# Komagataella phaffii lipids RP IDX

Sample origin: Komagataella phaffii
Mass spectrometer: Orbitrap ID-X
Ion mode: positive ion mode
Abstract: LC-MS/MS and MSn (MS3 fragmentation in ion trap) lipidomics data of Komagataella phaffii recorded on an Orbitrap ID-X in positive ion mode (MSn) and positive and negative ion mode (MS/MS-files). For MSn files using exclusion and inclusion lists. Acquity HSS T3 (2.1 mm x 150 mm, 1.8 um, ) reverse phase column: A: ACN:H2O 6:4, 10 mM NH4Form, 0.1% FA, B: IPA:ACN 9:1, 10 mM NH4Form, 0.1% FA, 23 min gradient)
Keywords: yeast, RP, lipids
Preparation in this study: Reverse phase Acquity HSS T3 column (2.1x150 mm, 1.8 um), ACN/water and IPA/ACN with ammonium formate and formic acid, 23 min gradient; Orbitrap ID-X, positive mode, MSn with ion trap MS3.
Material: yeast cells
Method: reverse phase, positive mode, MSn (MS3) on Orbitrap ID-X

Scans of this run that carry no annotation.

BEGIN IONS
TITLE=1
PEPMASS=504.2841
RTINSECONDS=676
124.9991 189
167.9180 999
182.8401 59
190.9990 43
198.8930 72
226.0380 617
400.9050 138
461.2661 729
461.8191 73
462.2350 84
END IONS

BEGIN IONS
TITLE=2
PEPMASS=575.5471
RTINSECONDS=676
79.0260 158
81.0411 999
83.0760 335
93.0720 278
95.0841 952
97.0500 233
121.0740 163
133.1140 173
135.1450 121
137.0990 154
END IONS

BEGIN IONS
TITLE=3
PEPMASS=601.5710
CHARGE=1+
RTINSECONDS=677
79.0760 161
81.1001 876
83.1031 397
93.0930 260
95.0810 999
97.1230 314
107.1330 237
109.1490 480
123.1251 237
135.0791 298
END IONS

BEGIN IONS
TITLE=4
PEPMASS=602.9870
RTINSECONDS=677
81.0611 704
83.1001 438
93.0680 242
95.1050 999
96.0740 231
97.1230 351
107.1260 203
109.1151 385
121.1140 276
135.1190 230
END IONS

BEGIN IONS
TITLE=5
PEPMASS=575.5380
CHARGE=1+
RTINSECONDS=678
81.0360 999
83.0630 357
85.0861 324
93.0831 233
97.1230 210
109.0830 684
121.0930 167
123.1431 430
135.0990 180
137.1760 176
END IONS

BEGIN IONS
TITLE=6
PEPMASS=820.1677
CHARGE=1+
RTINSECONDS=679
223.0510 420
299.1060 376
355.0630 999
401.0230 519
414.9950 615
418.9781 305
475.1180 456
489.0110 870
505.0311 494
563.0571 500
END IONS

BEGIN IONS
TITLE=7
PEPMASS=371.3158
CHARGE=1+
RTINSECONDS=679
71.0470 167
87.9290 46
101.0070 287
111.0630 722
129.0620 999
147.0081 717
184.9850 39
259.1421 117
284.9070 40
355.6610 38
END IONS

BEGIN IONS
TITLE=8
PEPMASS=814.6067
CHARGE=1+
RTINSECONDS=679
135.1370 27
169.9890 130
601.5831 999
602.5490 32
770.7210 143
814.6030 290
END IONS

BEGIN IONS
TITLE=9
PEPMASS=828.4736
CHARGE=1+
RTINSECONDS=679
184.0531 539
601.5430 113
601.9610 39
717.4390 33
741.4390 30
760.4951 999
761.1860 101
761.6230 78
784.6200 505
785.6031 62
END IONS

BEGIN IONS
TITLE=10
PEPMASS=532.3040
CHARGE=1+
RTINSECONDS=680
72.0470 999
124.9860 116
174.0950 268
254.0800 813
254.7460 46
325.2810 114
381.4630 76
461.2830 274
461.7190 115
462.1010 48
END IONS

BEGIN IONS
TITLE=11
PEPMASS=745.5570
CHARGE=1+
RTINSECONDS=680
461.3050 78
462.1700 35
496.3521 50
575.5281 86
576.4070 140
576.7661 75
577.1610 32
577.6320 999
605.6710 113
729.4440 74
END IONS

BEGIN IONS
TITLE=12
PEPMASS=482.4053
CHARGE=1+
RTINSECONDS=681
89.0530 249
133.0251 341
176.9990 127
195.0280 45
221.0661 36
239.2190 39
270.0351 31
283.1480 999
441.4391 51
465.2581 122
END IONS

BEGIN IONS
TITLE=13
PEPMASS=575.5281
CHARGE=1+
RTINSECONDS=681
81.0591 999
83.0120 386
93.0891 336
95.1180 965
97.0681 167
109.1451 559
121.1190 159
123.1460 257
133.0610 251
134.1470 162
END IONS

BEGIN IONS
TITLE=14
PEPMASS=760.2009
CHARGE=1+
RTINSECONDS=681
184.0720 212
223.0750 231
281.0860 160
285.0240 207
299.0090 186
355.0651 999
358.9800 93
371.1041 442
429.0721 188
575.5500 111
END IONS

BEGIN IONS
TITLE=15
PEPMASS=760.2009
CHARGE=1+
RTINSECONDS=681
250.9331 142
266.9861 334
341.0510 230
355.0320 978
371.1650 999
429.0941 417
439.2900 277
445.0840 188
504.2480 533
717.4681 214
END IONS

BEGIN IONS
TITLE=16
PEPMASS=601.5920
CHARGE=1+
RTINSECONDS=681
79.0031 189
81.0800 844
93.1001 288
95.1080 999
97.1190 377
107.0881 245
109.1360 460
121.1270 374
123.1031 229
135.1470 296
END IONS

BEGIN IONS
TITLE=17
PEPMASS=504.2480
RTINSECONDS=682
73.0190 150
124.8860 246
149.0571 101
167.9140 926
182.8420 189
186.0400 185
225.9940 754
400.9880 191
461.1330 999
462.1710 200
END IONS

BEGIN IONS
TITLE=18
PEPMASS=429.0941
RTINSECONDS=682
72.9410 999
91.0040 72
147.0740 299
149.0660 421
324.9380 236
325.2610 73
325.7701 45
340.9731 589
359.0590 237
360.8231 36
END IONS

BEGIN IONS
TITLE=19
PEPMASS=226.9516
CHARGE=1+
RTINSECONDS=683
84.9350 212
90.9871 999
93.0561 65
102.9400 35
125.9980 110
144.0170 35
151.1590 39
158.8890 206
184.9711 46
191.2071 55
END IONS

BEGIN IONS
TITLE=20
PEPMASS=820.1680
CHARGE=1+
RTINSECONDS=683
105.1070 365
223.1180 463
355.0460 927
400.9930 574
414.9920 580
418.8340 426
474.9810 572
489.0780 999
505.0721 601
562.9540 375
END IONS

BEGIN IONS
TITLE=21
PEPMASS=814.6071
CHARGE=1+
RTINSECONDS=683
132.9801 25
148.9430 30
169.8750 60
457.8570 30
601.5220 999
601.9720 147
603.1141 58
743.4841 65
770.6440 167
806.7750 24
END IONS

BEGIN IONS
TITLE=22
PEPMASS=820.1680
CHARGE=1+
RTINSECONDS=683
355.0920 377
370.9660 264
401.0171 933
415.1290 221
489.0830 999
505.0840 793
563.0441 482
713.0580 240
761.5600 191
803.4221 212
END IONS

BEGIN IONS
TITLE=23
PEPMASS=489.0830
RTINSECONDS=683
73.0220 378
147.0490 139
148.9890 257
267.0981 38
384.8800 36
385.9240 28
400.9940 999
401.9460 255
419.0840 155
END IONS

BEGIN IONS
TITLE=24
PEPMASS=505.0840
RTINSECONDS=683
73.0501 166
149.0030 99
281.0120 101
384.8790 53
400.9450 999
401.2810 42
401.7130 177
402.0680 67
419.2950 34
435.9740 38
END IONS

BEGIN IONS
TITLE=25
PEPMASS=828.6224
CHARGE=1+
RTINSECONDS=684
183.9980 999
346.7001 25
522.7780 25
601.4770 48
760.5020 559
761.3200 24
770.7310 51
784.6191 735
784.9990 52
785.5420 38
END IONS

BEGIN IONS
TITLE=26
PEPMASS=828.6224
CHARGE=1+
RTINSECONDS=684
420.9100 21
556.8450 53
625.0551 22
693.0260 23
741.4791 324
760.5450 999
761.3070 55
770.6160 254
784.6591 750
785.4280 22
END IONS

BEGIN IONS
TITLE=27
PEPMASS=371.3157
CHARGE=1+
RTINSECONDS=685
71.1001 155
82.9780 48
101.0250 222
110.9660 525
129.1090 999
147.0240 580
242.1540 27
259.1380 38
285.0540 115
355.1050 118
END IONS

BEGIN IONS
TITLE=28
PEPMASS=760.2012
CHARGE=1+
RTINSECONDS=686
184.0600 107
223.0710 181
225.0121 64
281.0100 116
284.9741 161
297.0970 57
299.0440 155
355.0731 999
371.1260 517
429.1450 168
END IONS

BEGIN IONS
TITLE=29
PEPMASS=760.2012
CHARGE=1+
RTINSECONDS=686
250.9361 125
266.9741 296
269.0041 56
281.0490 97
340.9920 173
355.0381 962
371.1421 999
429.1320 320
445.1570 135
575.5540 86
END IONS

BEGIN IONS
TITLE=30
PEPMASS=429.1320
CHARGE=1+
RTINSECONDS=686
73.0231 999
91.1030 52
147.1170 256
148.9960 520
225.0030 70
325.0380 427
340.9780 509
341.8651 57
358.7220 68
359.0990 107
END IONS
